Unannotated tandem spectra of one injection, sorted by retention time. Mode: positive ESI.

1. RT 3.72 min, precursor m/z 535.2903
Mass	norm. int. (%)
70.071	2
86.065	5
86.102	13
112.081	7
116.075	41
117.079	3
120.085	44
121.089	4
130.090	8
132.070	53
133.072	3
136.080	4
159.083	3
173.134	3
197.168	1
199.149	2
201.127	3
215.143	1
225.164	36
226.166	5
227.143	5
229.123	2
233.169	2
243.175	9
244.174	2
245.153	100
246.157	12
253.158	23
254.160	3
263.143	70
264.146	10
271.169	4
273.148	38
274.153	5
400.225	2
420.215	4

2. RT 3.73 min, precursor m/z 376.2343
Mass	norm. int. (%)
70.071	21
72.086	6
84.087	2
86.102	20
103.059	3
104.058	4
107.091	2
110.077	3
120.086	100
121.089	6
132.085	3
132.105	2
135.049	3
137.027	4
143.123	2
147.121	2
149.065	6
159.095	3
166.091	7
169.137	2
172.119	9
183.154	7
185.169	8
195.070	2
211.150	4
213.162	2
217.140	18
219.152	11
229.158	25
233.167	3
245.130	3
263.143	67
264.147	7
271.100	2
279.173	12
303.145	5

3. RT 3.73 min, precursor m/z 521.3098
Mass	norm. int. (%)
70.071	6
86.102	26
100.081	10
110.078	6
116.075	73
117.079	5
118.091	85
119.094	7
120.085	73
121.089	6
128.076	6
136.080	12
145.104	5
159.096	8
173.134	7
177.059	13
183.153	10
197.132	7
201.127	7
211.148	100
212.152	18
229.159	42
230.160	5
231.175	89
232.178	11
233.169	7
239.144	54
257.155	18
259.169	40
260.173	7
263.143	84
264.145	14
267.175	5
386.210	5
406.236	14
407.239	7

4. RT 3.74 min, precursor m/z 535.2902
Mass	norm. int. (%)
70.071	2
86.065	6
86.102	18
110.076	2
112.081	9
116.075	52
117.079	4
120.086	48
121.088	5
130.091	11
132.070	63
133.074	4
136.080	5
159.083	4
173.134	2
180.107	2
201.128	3
225.164	35
226.168	6
227.142	4
233.169	2
243.174	11
244.174	2
245.154	100
246.156	15
253.159	20
254.161	3
261.164	2
263.143	64
264.146	10
271.168	4
273.148	32
274.151	5
400.224	2
420.216	4
533.264	5

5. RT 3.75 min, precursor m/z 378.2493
Mass	norm. int. (%)
70.071	17
71.074	2
72.087	13
86.102	37
87.104	2
91.059	2
98.064	2
104.057	2
110.075	2
120.086	100
121.088	10
130.070	3
132.086	2
132.106	3
149.066	3
166.091	10
172.121	4
175.123	2
176.112	2
180.107	9
183.154	5
185.169	27
193.129	2
211.146	2
213.162	3
217.139	10
218.143	2
219.154	11
229.159	21
233.169	4
247.147	2
263.143	42
264.148	6
271.099	3
279.174	12
376.221	2

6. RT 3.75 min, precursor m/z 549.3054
Mass	norm. int. (%)
86.102	5
100.081	13
116.075	30
117.078	2
120.086	25
121.089	2
126.097	2
144.106	4
146.086	100
147.089	7
156.070	2
166.056	2
173.098	3
180.107	2
213.164	4
223.149	2
233.168	3
239.180	23
240.182	4
241.158	5
257.189	3
259.169	74
260.173	10
261.167	2
263.143	53
264.146	8
267.174	11
268.176	2
269.154	3
285.184	2
287.164	40
288.167	6
414.242	2
434.233	6
435.236	2
529.302	1

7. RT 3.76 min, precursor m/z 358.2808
Mass	norm. int. (%)
69.075	2
81.074	2
84.086	2
86.102	100
87.105	5
91.059	1
96.050	3
103.059	2
105.075	2
107.089	2
110.076	3
120.087	3
121.105	2
123.048	2
130.072	2
130.091	4
131.058	2
131.090	2
132.107	7
133.108	2
138.061	1
146.062	1
147.121	3
151.081	1
156.081	1
159.120	1
175.114	1
187.151	2
199.184	27
200.094	1
200.189	3
219.069	2
227.182	3
245.190	13
271.100	1
313.109	2

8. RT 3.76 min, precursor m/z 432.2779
Mass	norm. int. (%)
84.085	11
86.101	73
88.044	15
110.076	17
120.085	41
129.107	16
130.070	35
130.089	16
132.085	23
132.106	12
136.080	72
141.107	11
147.117	16
158.092	12
159.096	100
165.022	24
169.084	12
170.066	31
173.132	34
187.112	34
201.126	13
215.108	12
216.130	19
229.162	14
239.085	11
251.111	17
255.117	19
256.111	20
263.144	13
273.130	67
274.129	19
279.099	28
301.157	14
311.202	13
345.192	19
378.172	23

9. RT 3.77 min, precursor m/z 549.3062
Mass	norm. int. (%)
86.102	5
100.081	14
116.075	31
117.078	2
120.086	24
121.089	2
126.096	3
144.106	5
146.086	100
147.089	8
156.071	2
159.097	1
173.097	2
180.106	1
213.164	3
215.144	1
233.168	2
239.179	24
240.181	4
241.159	5
243.139	1
257.190	3
259.169	68
260.173	10
261.171	1
263.143	46
264.146	7
267.173	10
268.177	2
269.153	2
285.185	2
287.164	35
288.167	6
414.241	3
434.231	5

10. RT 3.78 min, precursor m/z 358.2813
Mass	norm. int. (%)
84.087	4
86.102	100
87.107	2
91.059	2
93.076	3
99.049	2
103.057	2
105.076	3
107.055	2
110.076	4
115.045	2
116.074	2
120.087	8
121.070	3
123.121	3
130.072	2
130.091	2
132.086	1
132.106	4
135.122	2
137.065	3
145.055	3
147.119	4
148.117	1
159.068	3
163.118	2
166.065	2
199.184	30
200.188	4
201.112	2
201.189	2
202.110	4
204.067	3
216.128	7
227.181	5
245.189	13

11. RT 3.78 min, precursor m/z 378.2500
Mass	norm. int. (%)
70.071	12
72.087	16
86.102	40
103.059	6
109.107	4
110.076	5
119.092	4
120.086	100
121.089	9
123.049	4
130.071	6
132.085	6
135.121	3
136.081	4
137.065	6
146.064	3
149.065	15
153.060	12
159.093	6
159.122	5
160.099	4
166.092	7
172.119	5
180.106	7
185.169	29
186.173	5
188.075	4
213.162	5
217.139	7
219.153	5
229.159	37
230.162	5
232.098	3
263.143	16
264.146	4
279.175	15

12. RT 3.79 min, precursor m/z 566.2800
Mass	norm. int. (%)
86.101	35
110.076	31
116.076	26
120.085	34
130.070	100
132.107	20
136.080	21
156.085	12
157.101	13
159.096	93
160.100	14
162.080	58
169.137	14
171.118	15
185.096	17
187.089	12
197.133	12
199.113	13
199.183	17
212.108	14
215.142	15
227.105	13
233.155	30
234.136	22
235.122	45
243.096	12
243.140	12
263.141	32
272.179	19
275.165	36
286.140	13
303.160	22
331.156	21
358.199	28
359.161	13
484.302	16

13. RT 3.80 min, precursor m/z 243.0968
Mass	norm. int. (%)
91.059	1
103.059	5
104.056	1
116.054	1
118.071	4
130.070	11
143.065	2
145.080	19
146.084	2
157.071	4
158.074	1
170.076	25
171.078	3
172.091	100
173.094	8
175.091	1
182.075	2
190.101	5
197.086	4
198.070	82
199.074	9
200.085	12
216.081	67
217.083	7
225.080	2

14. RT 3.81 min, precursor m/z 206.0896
Mass	norm. int. (%)
104.055	1
118.070	4
128.054	34
129.054	3
132.049	16
145.068	1
146.064	100
147.068	10

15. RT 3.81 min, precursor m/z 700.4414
Mass	norm. int. (%)
86.101	11
133.090	7
157.102	10
169.138	56
185.096	23
185.134	17
197.133	47
201.127	12
215.142	8
233.154	36
254.153	11
256.167	8
266.155	11
272.163	18
280.169	14
284.128	8
284.165	33
285.168	8
298.179	35
299.180	8
339.208	9
355.200	11
367.201	8
369.215	9
385.211	13
411.265	14
429.273	100
430.275	22
440.288	12
468.285	25
469.283	9
498.295	13
516.305	31
517.308	12
551.319	12
569.333	19

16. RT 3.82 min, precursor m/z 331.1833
Mass	norm. int. (%)
95.092	2
107.054	2
107.088	2
109.106	2
110.076	3
120.087	3
121.071	2
121.105	2
131.090	3
135.119	2
137.101	5
142.086	3
143.090	2
145.104	3
155.090	3
157.107	2
159.078	2
159.121	3
160.081	2
169.103	3
171.122	3
201.110	2
203.148	2
211.153	3
241.199	7
251.183	6
257.192	2
259.156	100
259.210	3
260.158	10
261.160	2
269.193	13
273.171	3
287.203	7
288.205	2
316.063	3

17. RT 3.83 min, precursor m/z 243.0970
Mass	norm. int. (%)
103.058	5
104.057	1
105.053	1
110.076	3
116.055	2
118.071	5
130.070	14
131.071	1
143.064	2
145.080	20
146.084	2
157.070	6
159.120	1
170.076	25
171.078	4
172.091	100
173.096	10
175.092	1
182.074	2
189.049	1
190.103	4
197.087	3
198.070	76
199.074	9
200.086	10
201.088	1
216.080	64
217.084	6
225.084	2

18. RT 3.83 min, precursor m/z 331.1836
Mass	norm. int. (%)
81.075	2
86.102	4
93.075	4
107.054	3
107.091	4
109.105	3
110.075	7
119.090	3
121.069	3
121.108	3
123.084	2
131.082	2
133.104	2
135.119	2
137.100	4
145.106	4
146.061	3
159.121	3
161.137	2
163.118	3
181.106	3
183.122	3
185.135	3
225.097	3
241.160	2
241.200	6
251.181	4
259.155	100
260.160	13
261.159	2
267.110	2
269.188	5
273.170	9
287.203	3
316.061	8
329.216	3

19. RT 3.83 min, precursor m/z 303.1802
Mass	norm. int. (%)
81.074	6
84.084	5
97.072	9
105.075	5
107.092	8
110.077	14
119.091	10
120.086	12
121.092	7
121.104	9
124.080	27
130.068	7
131.090	8
133.104	5
134.101	8
135.085	6
136.084	6
136.114	7
138.095	17
143.085	5
145.104	6
146.064	7
147.119	5
157.106	7
159.122	6
162.064	6
162.097	5
167.076	5
175.116	5
180.105	100
181.108	10
199.121	5
243.119	6
256.103	6
257.129	6
258.118	8

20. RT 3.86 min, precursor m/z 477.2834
Mass	norm. int. (%)
72.087	13
85.034	18
86.102	32
110.076	72
116.076	33
120.086	59
126.027	28
129.108	12
130.091	22
147.117	29
149.137	11
173.134	12
178.139	20
180.107	15
187.149	100
188.153	12
215.144	36
221.132	12
223.159	71
224.163	10
231.115	11
231.163	15
233.168	14
246.184	11
249.126	11
251.155	58
261.164	13
263.142	42
269.179	11
302.147	13
344.202	10
355.260	10
356.246	65
362.213	11
380.212	20
398.221	13

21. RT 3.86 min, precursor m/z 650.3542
Mass	norm. int. (%)
86.102	6
100.081	12
116.075	10
120.085	12
136.080	7
169.139	5
201.128	4
213.165	12
229.123	12
229.158	11
233.166	3
241.160	10
247.133	100
248.137	13
250.134	12
257.119	5
261.162	3
263.108	3
263.144	32
264.147	6
274.143	14
275.129	4
314.175	4
316.190	7
324.194	3
326.176	3
342.206	14
360.216	52
361.219	12
363.216	4
370.202	10
371.201	3
388.213	32
389.216	6
535.280	13
536.281	4

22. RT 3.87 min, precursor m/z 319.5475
Mass	norm. int. (%)
70.071	6
72.087	13
83.067	6
84.087	28
86.102	23
103.059	7
105.077	7
110.076	100
111.083	8
120.086	42
129.108	19
130.072	6
130.091	37
131.091	8
133.106	5
138.099	6
145.105	5
147.118	46
148.122	8
162.060	96
163.065	8
178.139	70
179.141	10
180.106	6
185.168	19
188.072	6
206.132	6
211.149	8
213.163	6
223.159	80
224.162	9
234.129	5
246.187	17
251.155	52
255.114	5
275.140	6

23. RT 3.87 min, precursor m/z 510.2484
Mass	norm. int. (%)
86.101	20
110.075	27
116.076	10
120.086	75
121.086	10
136.080	29
137.067	14
157.136	12
157.993	23
166.090	12
180.106	36
184.078	30
188.040	19
197.134	16
201.129	15
215.130	35
223.138	12
229.118	10
231.069	15
249.127	36
260.063	38
273.171	51
277.123	25
278.128	10
286.075	35
303.152	13
318.101	10
328.124	16
331.213	41
357.230	100
358.230	32
376.144	38
434.186	26
435.190	14
452.175	12
508.222	10

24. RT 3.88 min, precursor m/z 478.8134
Mass	norm. int. (%)
72.086	10
84.086	14
85.034	15
86.102	37
110.076	100
116.076	43
120.086	74
126.027	26
129.106	15
130.091	28
138.070	10
147.117	35
148.081	13
149.138	10
173.133	19
178.138	22
180.107	19
187.148	80
188.152	11
206.133	10
215.143	30
217.122	15
223.160	80
224.162	10
231.115	10
231.162	12
233.168	30
246.187	11
251.154	65
261.164	22
263.143	29
269.179	10
330.185	10
356.247	49
380.212	21
398.222	13

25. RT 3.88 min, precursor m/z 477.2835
Mass	norm. int. (%)
70.071	16
72.087	16
84.087	17
86.102	45
110.076	93
116.076	43
120.086	79
130.091	37
147.117	33
173.133	25
178.139	31
180.105	12
185.170	16
187.148	100
188.151	13
201.127	14
206.131	10
215.143	44
217.122	17
223.159	82
224.163	14
229.158	12
231.117	15
233.168	35
246.183	19
249.127	13
251.155	65
252.157	11
261.164	25
263.143	75
264.147	19
330.185	13
344.201	15
356.247	24
380.212	18
398.223	18

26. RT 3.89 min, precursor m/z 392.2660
Mass	norm. int. (%)
81.075	12
86.102	100
91.057	10
93.076	11
95.089	13
105.075	12
107.090	16
109.107	17
110.076	11
117.075	13
118.069	11
119.093	14
120.085	28
121.106	23
130.070	36
132.086	27
133.105	22
144.083	11
145.107	11
146.065	15
147.121	21
151.045	25
159.097	87
160.096	11
161.100	12
166.091	16
170.064	20
175.080	14
178.070	11
188.070	11
199.185	49
201.130	14
245.095	19
251.147	16
308.261	12
377.280	22

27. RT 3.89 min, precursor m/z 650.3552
Mass	norm. int. (%)
86.102	6
100.081	13
116.076	15
120.085	18
136.078	5
159.095	8
177.061	4
180.106	6
206.121	5
213.163	12
229.123	14
229.157	10
233.165	4
241.159	9
245.169	8
247.133	100
248.134	10
250.133	23
257.114	8
263.143	39
264.146	7
273.164	17
274.145	11
275.130	5
316.194	6
342.204	17
360.216	51
361.221	10
363.215	16
370.203	11
388.211	33
389.215	6
391.210	6
535.278	13
536.279	5
648.296	6

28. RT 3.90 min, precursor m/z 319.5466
Mass	norm. int. (%)
84.087	12
86.101	20
93.073	10
105.075	13
107.090	16
110.075	52
111.085	8
119.090	8
120.085	36
121.106	10
129.108	9
130.070	9
130.092	20
131.090	10
133.105	13
135.122	9
143.088	10
145.107	25
147.118	25
157.107	8
159.123	16
162.060	100
178.138	26
183.121	10
185.168	11
191.111	9
197.140	8
205.126	9
213.166	9
223.160	28
230.124	11
251.154	26
253.197	10
257.132	32
258.114	16
299.202	14

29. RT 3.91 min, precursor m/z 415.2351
Mass	norm. int. (%)
72.087	13
86.102	3
89.112	1
107.054	29
108.057	2
110.078	1
120.086	6
121.069	2
122.041	1
130.070	1
137.064	79
138.067	6
143.122	2
149.064	13
151.079	1
159.095	4
166.090	1
171.117	2
175.080	1
178.092	2
179.074	11
180.085	1
219.153	1
220.137	100
221.141	14
222.141	1
237.164	54
238.166	8
249.163	2
250.148	81
251.151	11
252.154	1
267.174	47
268.177	9
377.283	1
413.254	2

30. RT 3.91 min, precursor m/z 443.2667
Mass	norm. int. (%)
72.087	1
86.102	4
107.054	15
108.058	1
110.076	1
116.112	1
120.085	3
130.127	25
131.130	2
136.080	4
149.064	5
171.154	3
173.133	5
185.168	3
201.127	2
206.122	100
207.125	13
208.126	1
213.165	2
245.191	2
277.195	10
278.179	26
279.182	4
295.205	42
296.208	8

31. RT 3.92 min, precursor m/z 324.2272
Mass	norm. int. (%)
81.075	8
84.050	7
86.102	48
91.059	27
93.075	11
95.091	5
98.102	6
105.075	59
107.054	10
107.091	9
109.069	15
111.085	6
116.074	6
117.075	9
119.091	21
120.089	7
121.107	9
123.087	6
129.074	9
130.054	11
131.090	48
132.106	27
133.070	12
133.105	100
134.109	9
137.064	5
147.084	11
147.121	69
148.126	5
149.100	45
151.080	27
151.117	14
157.106	11
175.116	33
193.128	24
258.135	6

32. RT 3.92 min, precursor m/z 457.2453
Mass	norm. int. (%)
70.072	4
86.102	8
98.066	2
107.054	18
110.076	2
116.076	3
120.086	5
125.112	4
126.096	34
127.100	4
130.091	3
136.045	2
136.079	2
143.123	13
144.106	32
149.064	5
159.095	2
180.106	2
183.154	2
187.148	6
199.185	6
206.121	100
207.125	14
215.145	2
227.179	2
229.159	33
230.159	4
250.146	2
267.175	3
291.173	16
292.159	22
293.162	6
303.137	3
309.184	52
310.189	9
311.189	2

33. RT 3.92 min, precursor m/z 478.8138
Mass	norm. int. (%)
70.071	2
74.066	2
86.102	10
101.076	7
110.076	5
116.076	34
117.078	3
120.086	45
121.089	4
126.025	2
130.090	2
142.127	4
143.125	3
147.119	3
169.139	3
173.132	2
185.170	1
187.148	100
188.151	9
201.127	1
213.162	2
215.143	34
216.147	3
221.130	2
223.158	4
233.169	4
251.155	4
261.163	2
263.143	35
264.147	5
345.191	4
356.245	3
362.209	2
405.214	2
462.269	2
477.235	4

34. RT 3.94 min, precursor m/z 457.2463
Mass	norm. int. (%)
70.071	7
86.102	25
98.064	3
107.053	11
107.090	3
116.076	5
120.086	5
125.110	3
126.096	25
127.100	4
134.064	6
143.123	11
144.106	21
145.110	3
149.064	3
180.110	5
183.152	8
187.148	11
197.132	6
199.158	3
199.185	15
200.186	3
206.122	93
207.125	13
227.182	5
229.159	100
230.162	13
245.188	4
251.143	11
263.180	4
291.172	14
292.156	13
293.166	4
303.141	3
309.184	34
310.188	6

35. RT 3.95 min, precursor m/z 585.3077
Mass	norm. int. (%)
86.102	3
108.049	2
116.074	4
120.086	8
122.064	6
126.059	4
138.060	10
148.044	2
166.054	100
167.057	9
170.122	2
180.107	3
181.102	3
187.147	2
199.184	2
200.144	4
201.131	2
228.138	2
229.122	2
233.166	2
235.005	3
251.143	4
263.145	3
277.158	3
279.138	3
281.008	29
282.009	5
283.006	4
295.169	22
296.175	3
302.991	28
303.994	4
304.984	3
323.165	3
541.268	8
542.274	2

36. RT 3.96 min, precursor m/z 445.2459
Mass	norm. int. (%)
72.086	5
137.064	64
138.068	6
151.080	1
179.075	13
180.078	1
249.164	2
250.148	100
251.151	16
252.153	2
267.174	71
268.177	12
269.180	1

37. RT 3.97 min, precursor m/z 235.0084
Mass	norm. int. (%)
59.003	8
97.013	15
110.076	17
125.011	35
164.021	100
165.026	10
173.020	8
175.082	9
177.016	48
190.024	8
191.030	41
193.024	6
193.976	42
194.987	11
203.032	18
207.009	11
207.991	44

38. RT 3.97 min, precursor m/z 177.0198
Mass	norm. int. (%)
81.040	23
97.015	66
106.032	21
106.999	15
122.011	21
122.994	21
125.009	17
149.020	16
150.005	36
159.005	100

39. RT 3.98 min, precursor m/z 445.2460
Mass	norm. int. (%)
72.087	7
114.096	1
137.064	72
138.068	6
151.080	2
179.074	14
180.078	1
249.164	2
250.148	100
251.151	16
252.153	1
267.174	65
268.177	11
269.180	1

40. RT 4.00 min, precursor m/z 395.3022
Mass	norm. int. (%)
72.087	12
86.102	48
93.075	17
95.091	17
109.105	15
120.086	73
121.089	23
121.106	30
129.074	13
147.084	32
149.137	12
151.081	14
159.085	16
159.121	12
163.080	19
169.106	20
173.099	17
175.079	42
183.120	13
187.116	21
201.096	22
201.131	13
203.112	12
215.111	26
225.170	20
229.124	13
233.167	14
243.179	28
253.163	21
271.173	38
342.245	61
343.248	21
359.273	78
360.259	37
377.282	100
378.285	20

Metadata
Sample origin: Mus musculus
Acquired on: impact
Study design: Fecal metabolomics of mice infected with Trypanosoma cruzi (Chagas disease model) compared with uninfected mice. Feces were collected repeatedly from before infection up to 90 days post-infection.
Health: healthy
Treatment: uninfected control
Time: day 49 post-infection
Extract: 50% methanol
Infection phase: post
Latitude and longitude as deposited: 32.84 N, 117.26 W
Method: LC-MS C18 positive ESI, maXis Impact
Material: feces
Accession: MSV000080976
